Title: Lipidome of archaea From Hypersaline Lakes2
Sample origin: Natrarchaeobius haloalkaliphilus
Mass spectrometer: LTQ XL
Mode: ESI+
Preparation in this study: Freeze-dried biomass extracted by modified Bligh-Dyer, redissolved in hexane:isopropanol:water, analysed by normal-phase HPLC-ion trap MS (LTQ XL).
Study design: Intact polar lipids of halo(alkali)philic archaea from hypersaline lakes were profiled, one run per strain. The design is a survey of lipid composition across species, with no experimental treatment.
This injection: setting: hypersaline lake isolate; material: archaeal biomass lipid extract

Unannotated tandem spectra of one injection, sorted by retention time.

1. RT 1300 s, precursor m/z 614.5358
177.194 0.02
265.242 0.03
415.352 0.13
416.309 0.02
579.544 0.02
595.538 0.05
597.414 1.00
598.479 0.33

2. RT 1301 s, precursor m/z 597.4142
133.159 0.28
177.111 0.24
221.238 0.25
265.120 0.19
271.275 0.10
309.266 0.17
315.187 0.22
327.154 0.09
353.252 0.09
371.348 0.13
415.336 1.00
416.319 0.17
509.471 0.27
553.549 0.20

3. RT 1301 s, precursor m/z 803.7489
339.277 0.24
357.394 0.61
406.349 0.39
407.458 0.14
409.485 0.14
427.382 0.60
428.413 0.22
453.368 1.00
454.365 0.22
505.546 0.18
523.346 0.35
784.570 0.14
786.478 0.13
801.790 0.18

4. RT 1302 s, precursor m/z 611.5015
133.167 0.31
177.134 0.36
221.212 0.25
255.257 0.15
265.207 0.29
285.305 0.47
309.264 0.28
329.235 0.55
330.234 0.13
353.355 0.12
415.368 1.00
416.430 0.15
523.444 0.40
567.536 0.31

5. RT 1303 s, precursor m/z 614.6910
177.202 0.02
221.145 0.02
265.311 0.02
415.452 0.13
416.396 0.03
579.560 0.03
595.574 0.05
597.449 1.00
598.463 0.33

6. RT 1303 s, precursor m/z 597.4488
133.114 0.24
177.222 0.23
221.224 0.21
265.235 0.18
271.180 0.11
309.363 0.19
315.228 0.23
327.293 0.12
353.343 0.10
371.417 0.09
415.315 1.00
416.310 0.16
509.581 0.26
553.563 0.17

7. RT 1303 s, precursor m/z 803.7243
339.367 0.20
357.395 0.39
358.437 0.08
406.479 0.30
427.526 0.47
453.446 1.00
454.505 0.20
505.522 0.10
523.357 0.29
524.472 0.08
705.781 0.07
784.825 0.10
785.687 0.08
786.893 0.16

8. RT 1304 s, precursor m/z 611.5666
133.163 0.36
177.205 0.40
221.189 0.31
265.293 0.32
285.293 0.61
309.323 0.27
329.221 0.65
330.224 0.11
353.328 0.16
397.356 0.12
415.380 1.00
416.400 0.18
523.424 0.45
567.560 0.38

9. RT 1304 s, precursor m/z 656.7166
265.281 0.02
313.263 0.02
357.231 0.04
415.332 0.05
619.392 0.04
637.537 0.14
639.542 1.00
640.555 0.34

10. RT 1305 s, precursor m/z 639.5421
133.144 0.23
177.172 0.37
221.157 0.32
265.134 0.37
309.242 0.30
313.325 0.59
353.263 0.15
357.268 0.65
358.301 0.15
415.248 1.00
416.296 0.14
551.599 0.47
595.397 0.43
619.479 0.38

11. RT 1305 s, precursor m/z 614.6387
177.193 0.03
221.207 0.02
265.228 0.02
415.317 0.12
416.382 0.03
509.466 0.02
595.470 0.06
597.532 1.00
598.534 0.26

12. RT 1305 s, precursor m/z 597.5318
133.079 0.26
177.139 0.27
221.187 0.24
265.235 0.18
271.172 0.15
309.306 0.21
315.249 0.24
327.287 0.14
353.329 0.09
397.273 0.10
415.281 1.00
416.345 0.17
509.541 0.25
553.439 0.25

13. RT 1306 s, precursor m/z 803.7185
355.300 0.08
357.283 0.46
406.355 0.29
407.486 0.11
427.372 0.45
453.308 1.00
454.332 0.16
505.515 0.13
523.462 0.27
705.757 0.08
784.700 0.08
785.619 0.08
786.672 0.10
801.718 0.09

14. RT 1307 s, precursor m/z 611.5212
133.169 0.41
161.208 0.13
177.125 0.40
221.183 0.29
265.182 0.34
285.213 0.59
309.298 0.27
329.184 0.65
353.226 0.17
415.388 1.00
416.385 0.20
523.490 0.43
524.620 0.12
567.542 0.37

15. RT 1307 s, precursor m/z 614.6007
133.134 0.02
177.198 0.02
221.229 0.02
265.226 0.02
309.297 0.02
315.200 0.02
415.305 0.11
416.399 0.03
579.691 0.02
595.487 0.05
597.434 1.00
598.597 0.32

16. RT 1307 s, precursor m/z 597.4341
133.157 0.28
177.084 0.29
221.254 0.23
265.184 0.25
271.230 0.18
309.263 0.20
315.228 0.29
327.291 0.09
353.233 0.12
371.353 0.12
415.351 1.00
416.316 0.16
509.490 0.25
553.557 0.27

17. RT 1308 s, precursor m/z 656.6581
357.256 0.03
415.396 0.05
619.486 0.04
637.564 0.18
639.492 1.00
640.509 0.32

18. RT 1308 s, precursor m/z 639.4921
177.193 0.43
221.170 0.30
265.236 0.42
309.220 0.37
313.232 0.55
357.342 0.56
415.350 1.00
416.344 0.22
551.546 0.45
595.522 0.34
619.496 0.58
620.511 0.15
628.318 0.16
629.157 0.16

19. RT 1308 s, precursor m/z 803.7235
339.336 0.22
355.395 0.10
357.262 0.56
358.366 0.14
406.362 0.33
427.383 0.54
428.435 0.12
453.366 1.00
454.408 0.20
505.596 0.10
523.437 0.29
784.510 0.16
785.394 0.10
801.681 0.11

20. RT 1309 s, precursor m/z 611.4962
133.148 0.36
177.146 0.36
221.242 0.27
265.271 0.29
285.236 0.51
309.234 0.23
329.322 0.60
353.262 0.13
397.387 0.10
415.291 1.00
416.393 0.16
523.445 0.39
524.576 0.12
567.414 0.37

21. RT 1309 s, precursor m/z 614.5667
177.216 0.02
221.141 0.02
265.206 0.02
309.379 0.02
415.313 0.10
416.395 0.03
579.706 0.02
595.595 0.02
597.538 1.00
598.566 0.30

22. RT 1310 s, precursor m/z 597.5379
133.136 0.28
177.163 0.37
221.276 0.27
265.162 0.26
271.248 0.26
309.280 0.22
315.240 0.35
353.338 0.13
371.422 0.12
415.324 1.00
416.411 0.17
509.514 0.28
553.561 0.27
579.156 0.09

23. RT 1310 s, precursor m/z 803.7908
339.311 0.31
355.414 0.14
357.337 0.60
406.369 0.34
407.450 0.17
427.420 0.68
453.337 1.00
454.316 0.28
505.554 0.17
523.441 0.45
705.731 0.13
785.680 0.14
786.729 0.12
801.731 0.13

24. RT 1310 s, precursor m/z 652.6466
265.325 0.03
309.283 0.03
353.306 0.04
371.191 0.03
397.373 0.04
617.491 0.31
618.538 0.12
633.713 0.04
635.405 1.00
636.472 0.36

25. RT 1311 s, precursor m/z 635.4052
177.224 0.05
265.256 0.28
309.338 0.19
353.336 0.21
371.245 0.13
397.398 0.16
398.475 0.04
441.410 0.11
485.526 0.05
529.557 0.05
547.522 0.05
591.540 0.05
617.448 1.00
618.545 0.24

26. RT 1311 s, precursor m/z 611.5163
133.163 0.37
177.078 0.45
221.252 0.26
265.184 0.31
285.226 0.46
309.215 0.33
329.234 0.72
353.301 0.16
397.238 0.11
415.278 1.00
416.263 0.18
523.501 0.46
524.543 0.11
567.482 0.37

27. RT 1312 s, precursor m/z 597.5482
177.141 0.31
221.255 0.23
265.277 0.26
271.203 0.30
309.170 0.20
315.266 0.38
327.321 0.10
353.326 0.12
371.366 0.09
397.356 0.09
415.394 1.00
416.416 0.17
509.440 0.29
553.523 0.25

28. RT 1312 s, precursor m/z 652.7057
309.366 0.03
353.384 0.04
371.277 0.02
397.371 0.04
617.513 0.27
618.528 0.11
635.421 1.00
636.542 0.36

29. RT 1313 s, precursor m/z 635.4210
177.097 0.04
221.268 0.04
309.263 0.20
353.340 0.28
371.358 0.12
397.378 0.26
398.388 0.04
441.399 0.11
485.482 0.03
529.281 0.10
547.533 0.07
591.398 0.06
617.447 1.00
618.471 0.25

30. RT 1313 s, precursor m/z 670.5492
284.345 0.11
371.325 0.02
415.339 0.02
633.562 0.03
651.618 0.03
653.535 1.00
654.517 0.29
